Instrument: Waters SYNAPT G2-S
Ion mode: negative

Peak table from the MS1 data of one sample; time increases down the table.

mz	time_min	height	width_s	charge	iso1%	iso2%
675.078	3.59	3.9e3	16	-	-	-
388.010	3.59	3.4e3	21	-	-	-
697.058	3.59	2.5e3	12	-	-	-
282.043	3.59	1.8e3	21	-	-	-
254.855	3.59	1.7e3	133	-	-	-
493.092	3.59	1.5e3	33	-	-	-
309.132	3.59	1.1e3	38	-	-	-
299.184	3.59	8.2e2	25	-	-	-
481.132	3.67	4.4e3	24	-	-	-
285.169	3.67	4.0e3	21	-	-	-
358.130	3.67	2.9e3	91	-	-	-
362.085	3.67	2.0e3	29	-	-	-
439.084	3.67	1.7e3	33	-	-	-
381.024	3.67	1.6e3	50	-	-	-
301.071	3.67	7.5e2	87	-	-	-
391.146	3.73	4.0e3	12	-	-	-
287.021	3.73	3.7e3	25	-	-	-
213.112	3.73	3.6e3	33	-	-	-
487.108	3.73	2.8e3	21	-	-	-
415.192	3.73	2.5e3	43	-	-	-
253.144	3.73	2.2e3	33	-	-	-
441.101	3.73	1.8e3	25	-	-	-
397.182	3.73	1.1e3	51	-	-	-
223.098	3.81	3.4e3	21	-	-	-
365.085	3.81	2.2e3	22	-	-	-
449.197	3.81	2.1e3	97	-	-	-
339.012	3.81	2.0e3	34	-	-	-
350.995	3.81	1.8e3	21	-	-	-
257.138	3.81	1.5e3	38	-	-	-
370.111	3.81	1.4e3	41	-	-	-
444.189	3.81	7.9e2	33	-	-	-
215.128	3.87	3.0e3	36	-	-	-
238.890	3.87	2.5e3	111	-	-	-
349.183	3.87	2.4e3	29	-	-	-
286.165	3.87	2.0e3	21	-	-	-
495.110	3.87	1.1e3	38	-	-	-
196.885	3.87	9.1e2	119	-	-	-
621.100	3.87	6.4e2	21	-	-	-
428.190	3.95	4.3e3	24	-	-	-
407.004	3.95	3.6e3	41	-	-	-
283.117	3.95	3.6e3	16	-	-	-
271.115	3.95	3.6e3	38	-	-	-
527.043	3.95	2.6e3	75	-	-	-
358.837	3.95	2.0e3	92	-	-	-
419.206	3.95	1.9e3	25	-	-	-
639.139	3.95	1.8e3	29	-	-	-
407.131	3.95	1.6e3	42	-	-	-
247.838	3.95	1.4e3	111	-	-	-
272.827	3.95	9.2e2	99	-	-	-
152.918	3.95	7.2e2	29	-	-	-
253.106	3.95	5.8e2	21	-	-	-
399.126	4.01	4.0e3	29	-	-	-
251.128	4.01	3.8e3	29	-	-	-
405.172	4.01	3.5e3	25	-	-	-
280.117	4.01	1.7e3	17	-	-	-
380.819	4.01	1.2e3	92	-	-	-
364.177	4.01	9.0e2	53	-	-	-
137.061	4.01	7.3e2	24	-	-	-
377.178	4.07	4.6e3	16	-	-	-
153.092	4.07	4.6e3	46	-	-	-
403.156	4.07	3.6e3	21	-	-	-
239.090	4.07	3.5e3	12	-	-	-
201.022	4.07	3.2e3	16	-	-	-
497.069	4.07	3.2e3	63	-	-	-
137.097	4.07	2.7e3	34	-	-	-
299.054	4.07	2.6e3	12	-	-	-
425.140	4.07	2.6e3	21	-	-	-
281.138	4.07	2.3e3	41	-	-	-
305.014	4.07	2.0e3	46	-	-	-
289.127	4.07	1.7e3	29	-	-	-
406.186	4.07	9.7e2	37	-	-	-
389.085	4.15	4.0e3	34	-	-	-
241.144	4.15	3.7e3	17	-	-	-
179.071	4.15	2.5e3	16	-	-	-
378.155	4.15	1.5e3	41	-	-	-
445.203	4.15	1.3e3	96	-	-	-
264.123	4.15	1.2e3	25	-	-	-
549.024	4.15	8.9e2	58	-	-	-
389.766	4.15	6.9e2	90	-	-	-
463.083	4.15	5.2e2	41	-	-	-
247.099	4.21	2.6e3	29	-	-	-
367.172	4.21	2.4e3	41	-	-	-
513.227	4.21	2.2e3	17	-	-	-
392.988	4.21	1.4e3	34	-	-	-
318.136	4.21	1.1e3	37	-	-	-
333.189	4.21	1.0e3	36	-	-	-
185.118	4.30	4.0e3	25	-	-	-
352.018	4.30	2.2e3	46	-	-	-
481.094	4.30	2.0e3	29	-	-	-
395.039	4.30	1.1e3	54	-	-	-
393.189	4.30	1.1e3	34	-	-	-
293.103	4.30	9.1e2	29	-	-	-
368.114	4.36	4.1e3	21	-	-	-
430.178	4.36	2.7e3	21	-	-	-
265.105	4.36	2.5e3	49	-	-	-
341.026	4.36	2.5e3	21	-	-	-
299.184	4.36	2.3e3	12	-	-	-
525.264	4.36	2.3e3	21	-	-	-
372.142	4.36	1.9e3	17	-	-	-
395.004	4.36	8.5e2	46	-	-	-
215.001	4.36	5.5e2	33	-	-	-
285.039	4.44	4.5e3	29	-	-	-
411.162	4.44	1.6e3	37	-	-	-
547.009	4.44	1.6e3	116	-	-	-
297.134	4.44	1.0e3	66	-	-	-
325.182	4.44	9.0e2	124	-	-	-
241.050	4.44	6.0e2	54	-	-	-
463.119	4.50	4.5e3	21	-	-	-
219.138	4.50	4.4e3	16	-	-	-
393.155	4.50	2.1e3	42	-	-	-
391.151	4.50	2.0e3	17	-	-	-
477.135	4.50	1.6e3	33	-	-	-
381.152	4.50	1.3e3	50	-	-	-
519.052	4.50	8.0e2	37	-	-	-
200.986	4.50	7.0e2	94	-	-	-
553.151	4.56	3.2e3	21	-	-	-
559.103	4.56	2.5e3	16	-	-	-
349.083	4.56	1.5e3	37	-	-	-
245.858	4.56	1.2e3	87	-	-	-
377.144	4.56	1.2e3	29	-	-	-
379.083	4.56	9.3e2	24	-	-	-
279.124	4.56	8.3e2	20	-	-	-
604.897	4.56	6.3e2	29	-	-	-
113.025	4.64	4.6e3	25	-	-	-
290.106	4.64	3.9e3	25	-	-	-
119.050	4.64	3.1e3	34	-	-	-
135.045	4.64	3.0e3	49	-	-	-
242.140	4.64	3.0e3	25	-	-	-
341.122	4.64	2.2e3	20	-	-	-
582.916	4.64	1.0e3	29	-	-	-
455.186	4.64	9.9e2	34	-	-	-
311.165	4.64	9.5e2	37	-	-	-
498.072	4.64	7.3e2	51	-	-	-
401.141	4.70	4.6e3	22	-	-	-
462.970	4.70	3.8e3	33	1	16	-
565.105	4.70	3.2e3	17	-	-	-
413.177	4.70	2.7e3	20	-	-	-
321.066	4.70	1.8e3	37	-	-	-
393.115	4.70	1.5e3	41	-	-	-
321.759	4.70	1.3e3	33	-	-	-
499.085	4.70	1.2e3	20	-	-	-
693.027	4.70	1.2e3	25	-	-	-
460.956	4.70	1.1e3	33	-	-	-
681.062	4.70	1.1e3	17	-	-	-
321.688	4.70	1.0e3	17	-	-	-
358.997	4.70	1.0e3	32	-	-	-
321.639	4.70	9.2e2	33	-	-	-
321.724	4.70	7.8e2	29	-	-	-
427.003	4.70	5.3e2	22	-	-	-
333.131	4.70	4.9e2	24	-	-	-
320.151	4.78	4.3e3	12	-	-	-
389.028	4.78	3.9e3	33	-	-	-
286.165	4.78	3.4e3	36	-	-	-
347.205	4.78	3.2e3	46	-	-	-
285.079	4.78	2.5e3	25	-	-	-
526.031	4.78	2.2e3	70	-	-	-
324.139	4.78	1.3e3	24	-	-	-
727.194	4.78	1.1e3	20	-	-	-
560.936	4.78	1.1e3	33	-	-	-
659.116	4.78	1.0e3	41	-	-	-
478.995	4.78	8.4e2	29	-	-	-
475.117	4.78	7.2e2	25	-	-	-
232.874	4.78	4.8e2	37	-	-	-
379.009	4.84	3.5e3	37	1	26	-
282.133	4.84	3.0e3	25	-	-	-
263.128	4.84	2.5e3	24	-	-	-
299.054	4.84	2.5e3	37	1	26	-
451.154	4.84	2.0e3	37	1	27	-
411.009	4.84	1.5e3	32	-	-	-
484.952	4.84	1.4e3	36	-	-	-
404.992	4.84	1.0e3	29	-	-	-
548.016	4.84	9.3e2	24	-	-	-
352.008	4.84	7.0e2	46	-	-	-
284.031	4.84	6.4e2	20	-	-	-
360.109	4.92	3.7e3	12	-	-	-
435.218	4.92	3.5e3	24	-	-	-
289.164	4.92	2.9e3	16	-	-	-
197.118	4.92	2.4e3	12	-	-	-
171.102	4.92	2.1e3	20	-	-	-
369.114	4.92	1.8e3	29	-	-	-
486.175	4.92	1.6e3	24	-	-	-
389.177	4.92	1.5e3	49	-	-	-
262.868	4.92	6.9e2	46	-	-	-
490.927	4.92	6.4e2	29	-	-	-
415.186	4.98	4.0e3	24	-	-	-
280.117	4.98	3.7e3	24	-	-	-
393.117	4.98	3.1e3	20	-	-	-
797.144	4.98	2.1e3	25	1	43	-
283.117	4.98	1.9e3	12	-	-	-
331.114	4.98	1.2e3	20	-	-	-
468.946	4.98	1.1e3	41	-	-	-
265.000	4.98	7.1e2	25	-	-	-
402.800	4.98	6.6e2	36	-	-	-
404.171	5.04	2.9e3	16	-	-	-
370.981	5.04	2.0e3	37	1	18	-
365.086	5.04	1.4e3	54	-	-	-
264.007	5.04	7.3e2	25	-	-	-
194.905	5.04	5.9e2	49	-	-	-
268.036	5.12	2.1e3	17	-	-	-
373.146	5.12	1.8e3	25	-	-	-
